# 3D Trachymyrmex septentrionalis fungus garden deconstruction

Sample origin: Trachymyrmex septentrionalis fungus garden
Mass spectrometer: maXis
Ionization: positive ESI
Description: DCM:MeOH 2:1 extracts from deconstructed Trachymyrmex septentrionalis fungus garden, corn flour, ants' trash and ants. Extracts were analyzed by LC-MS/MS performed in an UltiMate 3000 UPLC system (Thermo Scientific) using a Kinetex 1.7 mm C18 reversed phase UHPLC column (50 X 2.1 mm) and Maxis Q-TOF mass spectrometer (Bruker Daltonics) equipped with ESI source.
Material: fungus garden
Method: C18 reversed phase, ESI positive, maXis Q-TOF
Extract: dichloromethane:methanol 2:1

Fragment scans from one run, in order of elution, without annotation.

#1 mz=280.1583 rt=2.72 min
263.131 35
171.121 63
166.084 20
155.083 16
152.038 16
135.009 21
127.113 21
121.082 18
120.083 100
102.058 56

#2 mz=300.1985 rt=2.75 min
246.157 9
245.149 41
227.141 17
217.130 14
216.124 100
202.108 80
159.091 9
159.066 27
145.049 19
123.117 21

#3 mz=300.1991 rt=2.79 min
245.152 25
217.127 13
216.124 67
203.111 11
202.108 100
159.067 19
145.048 15
143.094 11
123.118 18
116.109 9

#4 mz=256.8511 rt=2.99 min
228.123 9
203.113 9
202.109 98
178.048 9
162.075 10
145.050 35
123.118 45
103.092 13
102.093 100
99.048 9

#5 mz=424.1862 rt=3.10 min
424.184 100
221.097 10
220.097 53
205.100 9
204.091 10
180.102 7
179.050 7
178.050 45
151.041 7
130.065 6

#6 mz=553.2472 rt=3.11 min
553.246 100
551.305 2
497.250 2
496.241 6
495.242 24
437.235 4
311.181 2
288.079 3
215.140 2
120.081 3

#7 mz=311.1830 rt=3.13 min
311.181 100
309.171 19
293.189 7
255.149 7
197.169 6
142.024 6
129.092 7
126.029 7
120.083 27
105.072 8

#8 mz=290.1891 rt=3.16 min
257.064 9
256.063 24
228.120 12
212.070 13
203.108 9
202.109 100
162.079 8
145.049 20
123.118 16
102.093 12

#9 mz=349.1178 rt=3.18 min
349.119 100
321.121 4
242.075 5
241.072 21
240.065 71
212.071 5
202.108 3
188.073 3
172.073 2
170.061 2

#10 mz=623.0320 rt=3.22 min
623.031 99
558.017 32
541.009 11
540.006 100
477.989 37
475.994 20
455.986 20
415.972 12
413.976 13
393.969 21

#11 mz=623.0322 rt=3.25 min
623.032 99
558.017 32
541.007 13
540.006 100
477.989 38
475.992 20
455.988 19
415.972 14
413.978 16
393.970 22

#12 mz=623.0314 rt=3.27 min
623.031 100
558.015 33
541.009 12
540.006 96
477.989 37
475.992 24
455.987 19
415.972 12
413.975 12
393.970 21

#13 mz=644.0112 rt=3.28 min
644.007 15
642.306 36
641.299 100
622.026 8
602.049 10
583.287 24
415.223 14
284.124 6
229.120 8
159.093 6

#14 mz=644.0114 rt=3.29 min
644.011 30
642.300 41
641.304 100
602.027 31
584.299 14
583.295 22
582.009 14
415.224 22
333.122 12
311.188 14

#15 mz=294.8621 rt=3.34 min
245.151 12
228.127 10
227.142 8
216.124 41
203.113 10
202.108 100
159.066 16
145.050 15
123.118 14
102.094 27

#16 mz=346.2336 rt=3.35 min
303.078 7
233.154 8
201.123 6
185.098 6
174.133 14
173.129 100
155.120 10
146.117 35
128.109 8
110.074 8

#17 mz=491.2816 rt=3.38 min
491.281 100
474.274 11
473.272 33
455.260 14
433.277 3
276.110 6
275.111 71
216.127 3
207.082 4
146.118 5

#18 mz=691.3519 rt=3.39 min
431.262 11
404.275 18
403.271 24
319.185 17
318.181 100
315.165 9
262.157 15
261.163 48
233.167 49
205.096 12

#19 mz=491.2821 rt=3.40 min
491.283 100
474.275 6
473.267 29
319.128 7
276.113 10
275.109 78
242.117 6
216.121 9
202.106 17
201.127 16

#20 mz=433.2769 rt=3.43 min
433.276 100
287.143 5
233.057 4
217.103 7
215.048 3
202.110 4
162.025 3
159.083 13
120.084 3
100.080 4

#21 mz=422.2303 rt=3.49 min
331.209 17
253.160 13
215.139 100
202.106 55
197.127 73
196.143 26
185.101 16
181.107 19
180.102 71
120.083 40

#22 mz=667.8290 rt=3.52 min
622.022 12
586.291 14
320.160 30
281.149 30
256.143 9
181.105 14
180.103 100
159.079 14
130.067 11
120.082 16

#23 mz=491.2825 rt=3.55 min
491.281 100
474.272 16
473.277 50
455.259 9
433.279 7
276.110 12
275.111 68
258.037 6
216.124 7
202.106 14

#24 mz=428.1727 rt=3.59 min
251.073 13
250.072 100
222.040 20
204.066 14
202.108 17
194.044 3
192.067 4
178.048 3
145.051 3
123.118 5

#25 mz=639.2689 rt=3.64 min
441.171 3
440.166 13
439.163 56
277.083 2
276.083 10
275.080 100
257.070 26
239.059 9

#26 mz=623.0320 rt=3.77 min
623.033 96
558.016 31
541.010 12
540.006 100
477.989 35
475.994 22
455.987 19
415.973 14
413.977 13
393.970 20

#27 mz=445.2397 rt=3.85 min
445.239 100
429.217 7
427.231 14
387.227 7
232.086 5
231.084 33
221.071 15
207.055 4
202.106 8
195.053 7

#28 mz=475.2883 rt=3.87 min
475.288 100
473.276 3
458.283 8
457.274 37
276.115 3
275.111 52
262.135 2
261.133 16
261.089 2
133.103 2

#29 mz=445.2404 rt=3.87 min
445.239 100
427.224 15
387.230 3
371.165 4
251.079 5
231.082 46
221.068 10
207.054 6
202.107 9
120.085 3

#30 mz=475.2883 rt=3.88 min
475.287 100
458.274 4
457.277 21
276.111 4
275.111 32
265.159 3
262.134 2
261.131 20
213.131 2
121.103 3
